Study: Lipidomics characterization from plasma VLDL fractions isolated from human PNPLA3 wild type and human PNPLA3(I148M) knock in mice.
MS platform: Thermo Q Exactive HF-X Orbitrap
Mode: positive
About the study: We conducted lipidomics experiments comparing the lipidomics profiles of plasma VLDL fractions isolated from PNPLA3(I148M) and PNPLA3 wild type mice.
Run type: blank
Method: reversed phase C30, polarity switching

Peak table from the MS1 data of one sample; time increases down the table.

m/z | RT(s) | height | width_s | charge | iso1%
254.1610 | 1425 | 1.4e5 | 13 | - | -
349.2827 | 1425 | 1.3e5 | 7 | - | -
235.1915 | 1425 | 1.2e5 | 10 | - | -
238.1914 | 1426 | 1.4e5 | 10 | - | -
325.2596 | 1427 | 1.7e5 | 10 | - | -
228.1455 | 1427 | 1.5e5 | 13 | - | -
1049.1291 | 1427 | 1.4e5 | 11 | - | -
430.3642 | 1427 | 1.4e5 | 24 | - | -
329.2446 | 1427 | 1.4e5 | 9 | - | -
277.2020 | 1429 | 1.7e5 | 10 | - | -
1127.1249 | 1429 | 1.7e5 | 9 | - | -
354.2849 | 1429 | 1.5e5 | 17 | - | -
499.4038 | 1429 | 1.1e5 | 4 | - | -
272.1856 | 1430 | 1.3e5 | 13 | - | -
233.1009 | 1430 | 1.2e5 | 6 | - | -
212.1951 | 1430 | 1.2e5 | 10 | - | -
349.1975 | 1430 | 1.1e5 | 8 | - | -
549.5379 | 1431 | 1.8e5 | 34 | - | -
278.2689 | 1431 | 1.8e5 | 24 | - | -
327.2019 | 1431 | 1.5e5 | 10 | - | -
252.1086 | 1431 | 1.5e5 | 7 | - | -
257.1359 | 1431 | 1.9e5 | 109 | - | -
267.1434 | 1431 | 1.9e5 | 82 | - | -
307.1878 | 1431 | 1.3e5 | 5 | - | -
353.2298 | 1431 | 1.1e5 | 8 | - | -
203.1503 | 1432 | 1.3e5 | 11 | - | -
667.6626 | 1433 | 1.6e5 | 59 | - | -
477.4783 | 1433 | 1.6e5 | 11 | - | -
969.8900 | 1433 | 1.6e5 | 43 | - | -
243.1703 | 1433 | 1.4e5 | 25 | - | -
213.1710 | 1434 | 1.7e5 | 46 | - | -
801.4946 | 1434 | 1.6e5 | 33 | - | -
240.1529 | 1434 | 1.6e5 | 6 | - | -
757.6931 | 1434 | 1.5e5 | 18 | - | -
322.2717 | 1434 | 1.4e5 | 13 | - | -
638.6278 | 1434 | 1.4e5 | 10 | - | -
815.7164 | 1435 | 2.1e5 | 10 | - | -
279.1575 | 1435 | 1.5e5 | 20 | - | -
293.2084 | 1435 | 1.4e5 | 9 | - | -
288.2532 | 1435 | 1.4e5 | 13 | - | -
245.1170 | 1435 | 1.1e5 | 10 | - | -
686.4396 | 1436 | 2.0e5 | 132 | - | -
339.1775 | 1436 | 1.9e5 | 7 | - | -
275.1466 | 1436 | 1.7e5 | 46 | - | -
293.1719 | 1436 | 1.6e5 | 12 | - | -
432.2381 | 1436 | 1.6e5 | 9 | - | -
600.4688 | 1436 | 1.4e5 | 10 | - | -
965.0361 | 1436 | 1.4e5 | 11 | - | -
524.4186 | 1436 | 1.2e5 | 9 | - | -
240.1454 | 1437 | 1.9e5 | 83 | - | -
255.2178 | 1437 | 1.8e5 | 79 | - | -
224.8632 | 1437 | 1.8e5 | 10 | - | -
1021.0989 | 1437 | 1.7e5 | 14 | - | -
321.1665 | 1437 | 1.4e5 | 12 | - | -
384.3473 | 1438 | 2.2e5 | 37 | - | -
281.2336 | 1438 | 1.6e5 | 5 | - | -
218.1081 | 1438 | 1.5e5 | 38 | - | -
323.2188 | 1438 | 1.4e5 | 13 | - | -
235.1914 | 1438 | 1.2e5 | 7 | - | -
285.1920 | 1438 | 1.1e5 | 8 | - | -
453.3253 | 1439 | 1.8e5 | 76 | - | -
571.4613 | 1439 | 1.7e5 | 21 | - | -
313.9962 | 1440 | 1.9e5 | 76 | - | -
440.3138 | 1440 | 1.7e5 | 63 | - | -
714.6588 | 1440 | 1.3e5 | 7 | - | -
735.6380 | 1441 | 2.1e5 | 120 | - | -
452.3582 | 1441 | 1.9e5 | 169 | - | -
666.6013 | 1441 | 1.1e5 | 8 | - | -
266.1475 | 1442 | 1.8e5 | 32 | - | -
419.3150 | 1442 | 1.5e5 | 23 | - | -
327.3004 | 1442 | 1.4e5 | 10 | - | -
243.0194 | 1442 | 1.1e5 | 7 | - | -
357.1518 | 1443 | 1.4e5 | 11 | - | -
1071.9400 | 1443 | 1.4e5 | 9 | - | -
251.1251 | 1444 | 1.7e5 | 3 | - | -
282.1919 | 1444 | 1.4e5 | 7 | - | -
205.0748 | 1445 | 1.3e5 | 5 | - | -
216.1457 | 1445 | 1.3e5 | 8 | - | -
233.1010 | 1445 | 1.2e5 | 7 | - | -
363.1538 | 1445 | 1.1e5 | 8 | - | -
294.9517 | 1445 | 1.1e5 | 5 | - | -
224.8645 | 1445 | 1.8e5 | 43 | - | -
222.1713 | 1445 | 1.3e5 | 8 | - | -
263.1114 | 1446 | 1.4e5 | 11 | - | -
277.2020 | 1447 | 1.6e5 | 26 | - | -
384.3472 | 1447 | 1.5e5 | 6 | - | -
367.1710 | 1447 | 1.4e5 | 6 | - | -
232.1655 | 1447 | 1.4e5 | 17 | - | -
305.1573 | 1448 | 1.4e5 | 13 | - | -
716.6317 | 1448 | 1.2e5 | 6 | - | -
252.1451 | 1449 | 1.5e5 | 16 | - | -
288.1301 | 1450 | 1.4e5 | 14 | - | -
584.4735 | 1450 | 1.2e5 | 11 | - | -
1154.1525 | 1451 | 1.5e5 | 10 | - | -
638.6276 | 1451 | 1.4e5 | 8 | - | -
278.2689 | 1451 | 1.3e5 | 7 | - | -
272.1856 | 1451 | 1.2e5 | 4 | - | -
231.1202 | 1452 | 2.1e5 | 101 | - | -
1042.0277 | 1452 | 2.0e5 | 141 | - | -
283.1873 | 1452 | 1.9e5 | 42 | - | -
667.6627 | 1452 | 1.6e5 | 17 | - | -
284.1969 | 1452 | 1.4e5 | 7 | - | -
321.2644 | 1452 | 1.7e5 | 11 | - | -
429.3187 | 1452 | 1.6e5 | 22 | - | -
371.1020 | 1452 | 1.6e5 | 13 | - | -
281.2335 | 1452 | 1.5e5 | 10 | - | -
213.1710 | 1452 | 1.4e5 | 5 | - | -
276.1567 | 1452 | 1.4e5 | 13 | - | -
309.1669 | 1452 | 1.2e5 | 6 | - | -
208.1445 | 1452 | 1.2e5 | 10 | - | -
279.1576 | 1453 | 1.6e5 | 18 | - | -
257.1143 | 1453 | 1.4e5 | 7 | - | -
235.1915 | 1454 | 1.7e5 | 9 | - | -
533.5408 | 1455 | 1.4e5 | 15 | - | -
791.6895 | 1455 | 1.3e5 | 10 | - | -
285.1921 | 1455 | 1.1e5 | 5 | - | -
255.2179 | 1456 | 1.4e5 | 19 | - | -
250.1296 | 1456 | 1.2e5 | 18 | - | -
600.4686 | 1457 | 1.8e5 | 12 | - | -
335.2188 | 1457 | 1.7e5 | 36 | - | -
264.1812 | 1457 | 1.6e5 | 21 | - | -
310.1123 | 1457 | 1.4e5 | 6 | - | -
362.3032 | 1457 | 1.4e5 | 9 | - | -
240.1529 | 1457 | 1.4e5 | 25 | - | -
203.1503 | 1457 | 1.4e5 | 12 | - | -
215.1390 | 1457 | 1.3e5 | 5 | - | -
294.2276 | 1457 | 1.2e5 | 5 | - | -
765.7197 | 1458 | 1.9e5 | 69 | - | -
466.3760 | 1458 | 1.5e5 | 41 | - | -
327.2020 | 1458 | 1.3e5 | 10 | - | -
252.1451 | 1458 | 1.2e5 | 8 | - | -
365.1551 | 1458 | 1.2e5 | 17 | - | -
209.1649 | 1459 | 1.9e5 | 124 | - | -
969.8897 | 1459 | 1.7e5 | 14 | - | -
407.3347 | 1459 | 1.6e5 | 54 | - | -
311.2557 | 1459 | 2.0e5 | 204 | - | -
993.0679 | 1459 | 1.8e5 | 11 | - | -
679.6352 | 1460 | 2.2e5 | 153 | - | -
725.6878 | 1460 | 1.6e5 | 37 | - | -
496.3849 | 1460 | 1.5e5 | 36 | - | -
222.1713 | 1460 | 1.2e5 | 9 | - | -
258.1561 | 1461 | 1.8e5 | 46 | - | -
1043.0302 | 1461 | 1.7e5 | 18 | - | -
798.7209 | 1461 | 1.5e5 | 9 | - | -
396.3560 | 1461 | 1.4e5 | 7 | - | -
273.1309 | 1461 | 1.4e5 | 17 | - | -
378.3210 | 1462 | 2.0e5 | 23 | - | -
791.6899 | 1462 | 1.5e5 | 11 | - | -
409.3719 | 1462 | 1.4e5 | 17 | - | -
309.1532 | 1462 | 1.3e5 | 17 | - | -
430.3643 | 1463 | 1.6e5 | 27 | - | -
281.2335 | 1463 | 1.3e5 | 10 | - | -
288.2533 | 1464 | 1.5e5 | 8 | - | -
272.1857 | 1464 | 1.4e5 | 10 | - | -
322.2719 | 1464 | 1.2e5 | 18 | - | -
830.7106 | 1465 | 1.8e5 | 37 | - | -
419.3152 | 1465 | 1.6e5 | 16 | - | -
689.6433 | 1465 | 1.6e5 | 18 | - | -
229.1048 | 1465 | 1.5e5 | 32 | - | -
429.3187 | 1465 | 1.4e5 | 6 | - | -
499.4036 | 1465 | 1.3e5 | 8 | - | -
381.3404 | 1465 | 1.3e5 | 10 | - | -
219.1239 | 1465 | 1.2e5 | 8 | - | -
600.4688 | 1465 | 1.2e5 | 8 | - | -
584.4739 | 1465 | 1.1e5 | 9 | - | -
222.1348 | 1466 | 2.0e5 | 141 | - | -
686.6556 | 1466 | 1.8e5 | 46 | - | -
413.3239 | 1466 | 1.8e5 | 46 | - | -
266.1474 | 1466 | 1.7e5 | 6 | - | -
278.2689 | 1466 | 1.6e5 | 53 | - | -
270.1559 | 1466 | 1.5e5 | 44 | - | -
341.2300 | 1466 | 1.5e5 | 14 | - | -
249.1463 | 1466 | 1.4e5 | 4 | - | -
361.2329 | 1466 | 1.4e5 | 24 | - | -
723.5218 | 1466 | 1.4e5 | 7 | - | -
453.3981 | 1466 | 1.2e5 | 8 | - | -
669.6292 | 1466 | 1.2e5 | 7 | - | -
215.1391 | 1466 | 1.5e5 | 16 | - | -
815.7178 | 1467 | 1.5e5 | 6 | - | -
367.1711 | 1467 | 1.4e5 | 7 | - | -
420.3320 | 1467 | 1.4e5 | 21 | - | -
205.0748 | 1467 | 1.3e5 | 20 | - | -
368.3160 | 1468 | 1.2e5 | 14 | - | -
252.1812 | 1470 | 1.5e5 | 24 | - | -
254.1611 | 1471 | 1.6e5 | 18 | - | -
320.2558 | 1472 | 2.0e5 | 306 | - | -
245.1608 | 1472 | 1.4e5 | 11 | - | -
1043.0311 | 1472 | 1.4e5 | 8 | - | -
288.1302 | 1473 | 1.8e5 | 15 | - | -
1049.1305 | 1473 | 1.5e5 | 24 | - | -
252.1452 | 1473 | 1.4e5 | 8 | - | -
233.1010 | 1473 | 1.3e5 | 20 | - | -
549.4821 | 1473 | 1.4e5 | 10 | - | -
335.2189 | 1474 | 2.0e5 | 14 | - | -
293.2085 | 1474 | 1.4e5 | 7 | - | -
261.2424 | 1475 | 1.9e5 | 94 | - | -
293.1721 | 1475 | 1.7e5 | 40 | - | -
384.3473 | 1475 | 1.5e5 | 22 | - | -
1155.1555 | 1475 | 1.5e5 | 11 | - | -
969.8910 | 1475 | 1.3e5 | 11 | - | -
249.0960 | 1475 | 1.2e5 | 9 | - | -
212.1395 | 1476 | 1.8e5 | 19 | - | -
321.2644 | 1476 | 1.7e5 | 23 | - | -
218.1081 | 1476 | 1.7e5 | 13 | - | -
281.2335 | 1476 | 1.7e5 | 25 | - | -
757.6932 | 1476 | 1.6e5 | 10 | - | -
217.1198 | 1476 | 1.5e5 | 5 | - | -
311.2077 | 1476 | 1.3e5 | 13 | - | -
222.1714 | 1476 | 1.3e5 | 13 | - | -
208.1446 | 1476 | 1.2e5 | 8 | - | -
212.1758 | 1477 | 1.9e5 | 88 | - | -
357.1520 | 1477 | 1.6e5 | 35 | - | -
407.3349 | 1477 | 1.5e5 | 12 | - | -
477.4784 | 1477 | 1.5e5 | 18 | - | -
691.6119 | 1477 | 1.5e5 | 17 | - | -
355.2453 | 1477 | 1.2e5 | 7 | - | -
381.3404 | 1478 | 1.7e5 | 18 | - | -
414.2696 | 1478 | 1.6e5 | 10 | - | -
339.2140 | 1478 | 1.5e5 | 15 | - | -
309.1535 | 1478 | 1.4e5 | 23 | - | -
549.5383 | 1479 | 1.6e5 | 18 | - | -
1154.1531 | 1479 | 1.4e5 | 8 | - | -
272.1856 | 1479 | 1.4e5 | 8 | - | -
257.1360 | 1480 | 2.2e5 | 53 | - | -
432.2382 | 1480 | 1.9e5 | 73 | - | -
432.2808 | 1480 | 1.8e5 | 17 | - | -
408.3322 | 1480 | 1.8e5 | 113 | - | -
249.1330 | 1480 | 1.8e5 | 52 | - | -
1127.1246 | 1480 | 1.7e5 | 42 | - | -
279.1572 | 1480 | 1.5e5 | 10 | - | -
440.3856 | 1480 | 1.4e5 | 9 | - | -
232.1655 | 1480 | 1.3e5 | 9 | - | -
666.6026 | 1480 | 1.3e5 | 6 | - | -
667.6629 | 1480 | 1.8e5 | 11 | - | -
276.1568 | 1480 | 1.3e5 | 23 | - | -
263.1115 | 1481 | 1.7e5 | 24 | - | -
281.1722 | 1481 | 1.5e5 | 64 | - | -
549.4820 | 1481 | 1.4e5 | 10 | - | -
994.0706 | 1481 | 1.3e5 | 9 | - | -
210.0850 | 1482 | 1.9e5 | 67 | - | -
378.3210 | 1482 | 1.7e5 | 8 | - | -
798.7199 | 1482 | 1.6e5 | 21 | - | -
791.6890 | 1482 | 1.5e5 | 7 | - | -
205.0748 | 1482 | 1.4e5 | 5 | - | -
351.3298 | 1483 | 2.2e5 | 313 | - | -
1021.0998 | 1483 | 1.8e5 | 32 | - | -
392.2878 | 1483 | 1.4e5 | 7 | - | -
725.6881 | 1483 | 1.2e5 | 5 | - | -
384.3475 | 1484 | 1.3e5 | 6 | - | -
801.4950 | 1484 | 1.3e5 | 12 | - | -
297.1922 | 1484 | 1.2e5 | 10 | - | -
214.1802 | 1485 | 1.7e5 | 75 | - | -
329.1570 | 1486 | 2.2e5 | 30 | - | -
1126.1216 | 1486 | 1.9e5 | 88 | - | -
743.6776 | 1486 | 1.7e5 | 11 | - | -
322.2717 | 1486 | 1.5e5 | 10 | - | -
706.5947 | 1486 | 1.4e5 | 17 | - | -
354.2853 | 1486 | 1.4e5 | 7 | - | -
518.2600 | 1487 | 2.0e5 | 265 | - | -
571.4617 | 1487 | 1.6e5 | 44 | - | -
245.1609 | 1487 | 1.4e5 | 8 | - | -
369.2611 | 1487 | 1.4e5 | 8 | - | -
533.5410 | 1487 | 1.4e5 | 18 | - | -
638.6278 | 1487 | 1.4e5 | 11 | - | -
224.8640 | 1487 | 1.8e5 | 9 | - | -
477.4784 | 1487 | 1.6e5 | 16 | - | -
744.6741 | 1488 | 2.1e5 | 73 | - | -
293.2085 | 1488 | 1.9e5 | 11 | - | -
225.2074 | 1488 | 1.5e5 | 4 | - | -
278.1601 | 1489 | 1.9e5 | 121 | - | -
295.1764 | 1489 | 1.5e5 | 6 | - | -
325.2599 | 1489 | 1.5e5 | 43 | - | -
252.1086 | 1489 | 1.4e5 | 7 | - | -
689.6439 | 1490 | 1.6e5 | 21 | - | -
305.1573 | 1490 | 1.5e5 | 41 | - | -
524.3674 | 1490 | 1.5e5 | 6 | - | -
475.3937 | 1490 | 1.4e5 | 10 | - | -
270.1560 | 1490 | 1.4e5 | 11 | - | -
499.4038 | 1490 | 1.3e5 | 10 | - | -
238.1914 | 1490 | 1.2e5 | 7 | - | -
453.3982 | 1491 | 1.9e5 | 34 | - | -
313.1982 | 1491 | 1.8e5 | 6 | - | -
429.3189 | 1491 | 1.7e5 | 17 | - | -
258.1563 | 1491 | 1.6e5 | 20 | - | -
420.3320 | 1491 | 1.6e5 | 9 | - | -
547.2890 | 1491 | 1.5e5 | 5 | - | -
219.1240 | 1492 | 1.7e5 | 9 | - | -
466.3760 | 1492 | 1.5e5 | 22 | - | -
357.1884 | 1492 | 1.3e5 | 7 | - | -
272.1857 | 1493 | 1.3e5 | 12 | - | -
752.6374 | 1493 | 1.2e5 | 6 | - | -
275.1467 | 1494 | 1.9e5 | 21 | - | -
284.1971 | 1494 | 1.2e5 | 6 | - | -
725.6876 | 1495 | 1.8e5 | 13 | - | -
230.1752 | 1495 | 1.2e5 | 8 | - | -
505.5096 | 1496 | 1.9e5 | 112 | - | -
212.1395 | 1496 | 1.9e5 | 7 | - | -
667.6629 | 1496 | 1.7e5 | 21 | - | -
249.0959 | 1496 | 1.3e5 | 9 | - | -
419.3152 | 1497 | 2.2e5 | 14 | - | -
301.1263 | 1497 | 2.1e5 | 70 | - | -
357.1519 | 1497 | 1.4e5 | 4 | - | -
309.1534 | 1497 | 1.4e5 | 23 | - | -
224.1588 | 1497 | 1.3e5 | 6 | - | -
343.2456 | 1498 | 2.2e5 | 254 | - | -
339.2504 | 1498 | 1.5e5 | 13 | - | -
740.7013 | 1499 | 1.9e5 | 101 | - | -
765.7199 | 1499 | 1.7e5 | 24 | - | -
279.1574 | 1499 | 1.5e5 | 11 | - | -
295.1380 | 1499 | 1.4e5 | 6 | - | -
280.2574 | 1500 | 1.6e5 | 21 | - | -
407.3345 | 1500 | 1.3e5 | 10 | - | -
332.1489 | 1501 | 1.5e5 | 8 | - | -
311.2079 | 1501 | 1.4e5 | 12 | - | -
201.1235 | 1501 | 1.3e5 | 8 | - | -
378.3211 | 1501 | 1.8e5 | 28 | - | -
252.1087 | 1501 | 1.5e5 | 15 | - | -
969.8917 | 1502 | 1.3e5 | 15 | - | -
225.2074 | 1502 | 1.3e5 | 11 | - | -
288.1302 | 1503 | 1.5e5 | 10 | - | -
204.1343 | 1503 | 1.4e5 | 11 | - | -
369.2613 | 1503 | 1.2e5 | 11 | - | -
305.1572 | 1505 | 1.4e5 | 4 | - | -
367.1710 | 1505 | 1.4e5 | 7 | - | -
335.9782 | 1505 | 1.2e5 | 11 | - | -
319.2843 | 1506 | 2.2e5 | 456 | - | -
286.2376 | 1506 | 2.0e5 | 292 | - | -
453.3254 | 1506 | 1.9e5 | 56 | - | -
266.1475 | 1506 | 1.8e5 | 24 | - | -
313.9962 | 1506 | 1.7e5 | 22 | - | -
338.2175 | 1506 | 1.7e5 | 55 | - | -
332.1487 | 1506 | 1.7e5 | 14 | - | -
533.5410 | 1506 | 1.6e5 | 11 | - | -
524.3675 | 1506 | 1.5e5 | 10 | - | -
341.1569 | 1507 | 2.0e5 | 275 | - | -
518.2601 | 1507 | 1.9e5 | 13 | - | -
361.2327 | 1507 | 1.8e5 | 20 | - | -
252.1812 | 1507 | 1.8e5 | 17 | - | -
830.7103 | 1508 | 1.9e5 | 13 | - | -
270.1559 | 1508 | 1.3e5 | 5 | - | -
238.1915 | 1508 | 1.2e5 | 7 | - | -
1043.0299 | 1508 | 1.9e5 | 32 | - | -
686.6557 | 1508 | 1.6e5 | 33 | - | -
321.2036 | 1508 | 1.6e5 | 14 | - | -
496.3848 | 1508 | 1.5e5 | 15 | - | -
299.2193 | 1508 | 1.4e5 | 5 | - | -
791.6902 | 1508 | 1.3e5 | 6 | - | -
291.2538 | 1509 | 1.6e5 | 22 | - | -
293.2086 | 1509 | 1.5e5 | 17 | - | -
286.1341 | 1509 | 1.4e5 | 7 | - | -
229.1048 | 1511 | 1.8e5 | 42 | - | -
303.2540 | 1511 | 1.3e5 | 8 | - | -
222.1715 | 1512 | 1.8e5 | 15 | - | -
224.8635 | 1512 | 1.7e5 | 11 | - | -
444.1865 | 1513 | 1.8e5 | 6 | - | -
309.1304 | 1513 | 1.8e5 | 20 | - | -
752.6362 | 1513 | 1.2e5 | 7 | - | -
452.3581 | 1514 | 1.8e5 | 6 | - | -
357.1519 | 1514 | 1.5e5 | 10 | - | -
225.2073 | 1514 | 1.2e5 | 4 | - | -
373.1833 | 1515 | 2.1e5 | 161 | - | -
658.5106 | 1515 | 1.7e5 | 17 | - | -
600.4686 | 1515 | 1.6e5 | 33 | - | -
204.1241 | 1517 | 2.2e5 | 37 | - | -
245.1361 | 1517 | 1.6e5 | 31 | - | -
257.1144 | 1518 | 2.1e5 | 17 | - | -
212.1757 | 1518 | 1.9e5 | 18 | - | -
261.1962 | 1518 | 1.9e5 | 37 | - | -
257.0704 | 1519 | 2.0e5 | 15 | - | -
291.2541 | 1519 | 1.8e5 | 5 | - | -
243.0194 | 1519 | 1.3e5 | 6 | - | -
208.1445 | 1520 | 2.0e5 | 6 | - | -
413.3237 | 1520 | 1.9e5 | 12 | - | -
252.1087 | 1521 | 2.2e5 | 7 | - | -
243.0913 | 1521 | 2.1e5 | 33 | - | -
265.1408 | 1521 | 2.0e5 | 8 | - | -
316.1729 | 1521 | 2.0e5 | 13 | - | -
330.1885 | 1521 | 2.0e5 | 4 | - | -
299.1722 | 1521 | 1.9e5 | 6 | - | -
289.2385 | 1522 | 2.1e5 | 18 | - | -
280.1391 | 1522 | 2.0e5 | 8 | - | -
293.1607 | 1522 | 1.9e5 | 7 | - | -
365.1551 | 1522 | 2.1e5 | 10 | - | -
222.1713 | 1522 | 1.9e5 | 14 | - | -
347.1938 | 1522 | 1.7e5 | 20 | - | -
275.1864 | 1522 | 1.6e5 | 24 | - | -
333.1659 | 1523 | 2.2e5 | 11 | - | -
296.1714 | 1523 | 2.2e5 | 8 | - | -
359.2915 | 1523 | 2.1e5 | 4 | - | -
296.2079 | 1523 | 2.1e5 | 19 | - | -
317.1934 | 1523 | 2.1e5 | 39 | - | -
294.1552 | 1523 | 2.0e5 | 98 | - | -
247.1917 | 1523 | 2.0e5 | 12 | - | -
381.2606 | 1523 | 1.8e5 | 19 | - | -
427.2048 | 1523 | 1.8e5 | 4 | - | -
294.1922 | 1523 | 1.6e5 | 14 | - | -
466.2527 | 1524 | 2.2e5 | 4 | - | -
262.1660 | 1524 | 2.0e5 | 19 | - | -
342.1881 | 1524 | 1.9e5 | 10 | - | -
349.1979 | 1525 | 2.2e5 | 16 | - | -
